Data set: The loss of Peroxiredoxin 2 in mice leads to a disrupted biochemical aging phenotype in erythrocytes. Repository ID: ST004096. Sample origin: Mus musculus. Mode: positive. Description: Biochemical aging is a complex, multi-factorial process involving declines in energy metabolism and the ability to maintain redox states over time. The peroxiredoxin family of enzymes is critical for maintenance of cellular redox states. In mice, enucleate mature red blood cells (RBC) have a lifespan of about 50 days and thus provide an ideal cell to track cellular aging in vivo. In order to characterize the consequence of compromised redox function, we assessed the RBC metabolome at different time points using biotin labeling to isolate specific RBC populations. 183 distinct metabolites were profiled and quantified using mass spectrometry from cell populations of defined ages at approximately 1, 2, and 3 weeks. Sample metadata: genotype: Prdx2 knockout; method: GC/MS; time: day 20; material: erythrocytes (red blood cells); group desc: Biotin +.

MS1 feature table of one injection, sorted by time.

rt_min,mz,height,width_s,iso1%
4.08,223.2,1.4e5,1,-
4.08,178.2,1.2e5,1,-
4.08,143.2,1.2e5,2,-
4.08,130.1,1.1e5,1,-
4.08,196.0,1.1e5,1,-
4.08,118.0,1.1e5,1,-
4.08,66.0,9.9e4,3,-
4.08,206.3,9.0e4,1,-
4.08,172.4,9.0e4,1,-
4.08,121.0,8.9e4,1,-
4.08,105.1,8.8e4,1,-
4.08,209.0,8.7e4,2,-
4.08,160.1,7.9e4,2,-
4.08,250.1,7.4e4,2,-
4.08,128.7,7.0e4,2,-
4.08,190.2,7.0e4,1,-
4.08,102.6,6.4e4,2,-
4.08,246.0,5.7e4,1,-
4.08,115.1,2.0e5,2,-
4.08,191.2,1.4e5,3,-
4.08,55.0,6.7e4,1,-
4.09,120.1,1.5e5,3,-
4.09,283.1,6.7e4,2,-
4.09,50.4,5.8e4,2,-
4.10,190.7,9.6e4,2,-
4.10,57.1,7.3e4,1,-
4.11,146.6,1.9e5,3,-
4.11,56.1,1.3e5,5,-
4.11,68.2,6.4e4,2,-
4.11,125.2,1.6e5,1,-
4.11,110.1,1.2e5,2,-
4.11,55.2,1.0e5,3,-
4.11,93.0,7.3e4,1,-
4.13,85.2,6.6e4,1,-
4.14,151.0,6.1e4,3,-
4.14,119.4,7.8e4,3,-
4.14,205.5,6.7e4,1,-
4.15,295.2,2.3e5,1,-
4.15,193.1,1.1e5,6,-
4.15,70.9,5.9e4,2,-
